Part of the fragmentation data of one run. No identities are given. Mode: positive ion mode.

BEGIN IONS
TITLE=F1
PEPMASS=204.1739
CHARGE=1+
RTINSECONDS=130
81.0698 4
84.9596 7
104.8689 5
111.0428 4
134.9218 5
139.9810 10
145.0641 9
163.0022 5
176.1066 56
204.1741 100
END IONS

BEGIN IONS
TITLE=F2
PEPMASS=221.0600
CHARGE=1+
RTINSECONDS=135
90.9763 6
107.0599 1
108.0678 4
185.0814 15
186.0893 41
221.0581 100
END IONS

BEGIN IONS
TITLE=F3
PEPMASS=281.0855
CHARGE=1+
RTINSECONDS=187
92.0491 5
108.0440 28
109.0473 3
122.0708 5
124.0864 57
125.0901 5
156.0106 2
157.0144 5
158.0062 39
188.0276 2
204.0430 6
205.0462 11
206.0383 98
213.1127 8
281.0860 100
END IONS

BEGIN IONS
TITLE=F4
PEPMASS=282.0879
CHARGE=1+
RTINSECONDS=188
92.0490 3
108.0440 17
109.0474 13
122.0706 2
123.0742 2
124.0865 29
125.0902 25
158.0062 21
159.0096 21
205.0459 4
206.0384 52
207.0419 50
214.1162 10
282.0889 100
END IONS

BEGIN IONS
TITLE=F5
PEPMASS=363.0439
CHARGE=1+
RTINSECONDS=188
180.0435 9
208.0389 12
214.1588 7
335.0464 37
353.0579 100
363.0423 72
END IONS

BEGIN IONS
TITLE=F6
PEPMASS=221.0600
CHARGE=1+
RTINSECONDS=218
107.0598 1
108.0677 4
169.0627 1
185.0814 14
186.0892 40
221.0580 100
END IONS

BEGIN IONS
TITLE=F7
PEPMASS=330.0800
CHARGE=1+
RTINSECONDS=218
92.0490 3
108.0440 22
130.0163 3
156.0107 100
285.0194 57
END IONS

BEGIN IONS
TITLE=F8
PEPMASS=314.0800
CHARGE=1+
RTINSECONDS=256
92.0492 2
93.0523 1
108.0439 18
109.0473 15
110.0589 1
127.0498 1
154.0605 1
155.0662 1
156.0108 1
156.0762 32
157.0135 3
157.0803 28
158.0063 26
158.0809 4
159.0098 22
159.0830 3
173.0578 1
174.0606 2
220.0179 4
221.0208 4
231.0815 2
246.1055 16
248.1107 2
314.0788 100
END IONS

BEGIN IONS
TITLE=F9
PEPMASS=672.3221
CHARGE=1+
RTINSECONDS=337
268.0956 100
286.1059 50
314.1370 41
END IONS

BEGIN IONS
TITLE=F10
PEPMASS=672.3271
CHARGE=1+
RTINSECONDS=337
268.0957 100
286.1060 48
314.1371 40
END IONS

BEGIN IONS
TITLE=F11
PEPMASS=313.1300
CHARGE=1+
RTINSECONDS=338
184.0752 1
212.1060 2
213.1142 5
226.0853 1
240.1010 9
241.1088 23
252.0639 2
256.0965 1
257.1038 2
267.0840 1
268.0956 8
269.1031 1
270.0752 2
284.0909 2
285.0979 16
285.1335 2
286.1062 3
298.1059 22
313.1292 100
END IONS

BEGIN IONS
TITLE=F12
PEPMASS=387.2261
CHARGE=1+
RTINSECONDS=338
268.0956 100
286.1060 53
314.1370 14
END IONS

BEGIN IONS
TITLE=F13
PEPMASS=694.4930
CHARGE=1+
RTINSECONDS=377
327.0765 13
383.1394 30
439.2013 51
495.2642 100
551.3254 44
607.3895 42
663.4507 29
END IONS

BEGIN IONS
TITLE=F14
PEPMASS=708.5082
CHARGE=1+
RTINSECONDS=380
327.0764 14
383.1391 33
439.2012 58
495.2636 100
551.3257 53
607.3884 58
663.4509 45
END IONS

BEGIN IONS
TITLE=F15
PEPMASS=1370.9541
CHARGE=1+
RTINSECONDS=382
171.9332 2
383.1383 17
426.2405 3
437.2994 3
439.2006 45
495.2632 100
551.3251 58
607.3875 51
657.4127 2
663.4529 67
708.5121 4
962.5364 2
END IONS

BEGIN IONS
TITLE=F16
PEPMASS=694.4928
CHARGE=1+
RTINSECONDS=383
327.0764 13
383.1393 33
439.2016 57
495.2637 100
551.3261 51
607.3887 52
663.4512 39
END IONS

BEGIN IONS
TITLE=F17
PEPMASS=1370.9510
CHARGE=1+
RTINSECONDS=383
91.9139 9
114.1124 3
120.8803 3
319.2793 3
327.0765 3
383.1376 21
439.2026 49
440.2041 21
495.2638 100
496.2664 58
543.8889 3
551.3247 46
552.3301 33
606.5023 3
607.3879 45
608.3934 26
663.4495 45
664.4539 46
709.5093 4
1172.8182 4
1210.9653 3
END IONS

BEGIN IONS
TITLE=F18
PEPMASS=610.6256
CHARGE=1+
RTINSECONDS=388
281.2938 34
282.2777 98
283.2606 4
299.3043 22
309.3246 35
310.3087 100
327.3359 22
522.5031 2
544.9335 3
547.5534 2
565.5648 38
END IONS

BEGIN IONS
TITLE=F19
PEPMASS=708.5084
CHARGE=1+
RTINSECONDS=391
327.0763 13
383.1391 30
439.2013 55
495.2636 100
551.3259 50
607.3884 55
663.4510 40
END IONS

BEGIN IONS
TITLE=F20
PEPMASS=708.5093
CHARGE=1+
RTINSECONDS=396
327.0757 14
383.1395 26
439.2014 53
495.2643 100
551.3262 58
607.3891 56
663.4518 48
END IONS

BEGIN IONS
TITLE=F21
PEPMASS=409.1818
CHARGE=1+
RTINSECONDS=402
89.0414 2
116.0524 78
143.0809 3
172.1148 100
204.0869 22
END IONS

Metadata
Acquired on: Q Exactive
Run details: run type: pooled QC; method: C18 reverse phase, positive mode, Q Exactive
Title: Soil DOM
